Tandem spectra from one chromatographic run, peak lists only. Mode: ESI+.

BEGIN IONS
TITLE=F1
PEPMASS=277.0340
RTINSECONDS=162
125.0630 13
141.0265 11
180.9803 11
195.0896 27
197.1242 12
210.1069 14
230.0991 13
237.0630 12
259.9926 31
260.9832 16
261.1479 11
261.9936 55
275.0169 100
275.1156 13
END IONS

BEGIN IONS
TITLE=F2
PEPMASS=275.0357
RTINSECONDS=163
110.0661 26
135.9200 26
154.0663 48
168.0820 29
195.0926 100
196.0958 66
197.1210 82
198.0809 27
228.0935 40
259.9937 95
260.9900 33
261.9941 85
273.0974 34
273.1673 44
END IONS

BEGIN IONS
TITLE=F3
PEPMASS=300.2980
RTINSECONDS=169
140.1427 45
152.0394 40
162.9759 69
171.1357 56
172.1315 42
175.0599 38
209.1502 57
219.0997 81
220.1007 100
225.0738 47
240.9869 48
245.0829 44
261.1855 51
269.1040 41
END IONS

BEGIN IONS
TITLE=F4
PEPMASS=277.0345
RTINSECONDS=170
168.0654 5
179.1052 7
195.0909 14
196.0952 5
197.1188 12
198.1165 5
218.0984 4
219.0952 5
228.0869 8
259.9946 29
260.9953 7
261.9905 28
262.9960 9
275.0166 100
END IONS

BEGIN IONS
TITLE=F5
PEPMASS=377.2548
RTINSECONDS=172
151.0743 32
159.1197 24
163.0736 35
184.1011 23
207.0974 24
217.1266 22
219.1250 22
264.1390 21
268.1415 26
285.1184 24
285.1811 26
364.1941 24
375.1370 36
375.2142 100
END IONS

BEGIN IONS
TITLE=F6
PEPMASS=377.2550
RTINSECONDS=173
215.1066 10
231.1449 11
289.1796 11
299.1680 12
299.2033 9
343.1884 11
345.2015 13
357.2002 12
359.2204 9
360.2257 9
374.2153 11
375.1422 21
375.1774 14
375.2140 100
END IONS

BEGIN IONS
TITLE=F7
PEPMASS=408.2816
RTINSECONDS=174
57.9808 7
147.1139 10
159.1173 11
225.1418 11
231.1018 7
265.0488 7
281.1232 8
372.2358 32
373.2389 41
374.2261 8
390.2459 100
391.2478 36
392.2452 14
393.2533 9
END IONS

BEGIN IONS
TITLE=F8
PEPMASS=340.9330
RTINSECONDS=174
91.0531 12
109.0993 12
155.0746 12
157.0942 12
205.0751 12
206.0451 13
233.1178 13
259.9975 13
260.9969 17
261.9950 24
291.9807 17
300.2719 12
338.9125 100
339.1151 14
END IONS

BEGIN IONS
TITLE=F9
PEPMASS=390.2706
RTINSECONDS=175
44.9325 52
149.0254 55
177.0561 49
223.1884 55
297.1876 90
311.1618 72
327.0997 48
329.1867 48
330.1658 48
357.2087 66
367.1667 54
372.2281 67
373.1927 100
388.2112 88
END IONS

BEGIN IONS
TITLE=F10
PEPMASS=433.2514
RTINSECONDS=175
143.0851 56
158.1077 53
159.0572 64
218.1340 57
263.1672 53
355.1871 100
357.2064 66
371.1748 74
382.2651 58
387.2376 50
391.1592 58
392.1673 53
431.2008 78
431.2422 66
END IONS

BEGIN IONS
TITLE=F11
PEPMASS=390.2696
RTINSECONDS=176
109.1037 74
149.0217 69
173.7910 67
177.0722 59
189.0975 59
195.0846 66
221.1570 60
285.1855 100
313.1731 59
329.1617 65
330.1661 60
347.1890 83
357.1928 89
373.2320 77
END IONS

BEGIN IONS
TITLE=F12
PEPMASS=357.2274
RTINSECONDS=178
138.1024 18
159.1153 18
172.1267 20
278.1593 20
314.1846 30
315.0514 26
319.2287 39
322.1955 30
339.9071 22
341.8998 23
354.9254 66
354.9654 18
355.1924 100
355.2827 32
END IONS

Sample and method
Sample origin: Cyanobacteria
Instrument: maXis
Preparation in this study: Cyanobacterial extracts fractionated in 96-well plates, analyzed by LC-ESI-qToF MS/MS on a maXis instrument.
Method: LC-ESI-qToF MS/MS, maXis
Dataset: Cyanobacteria
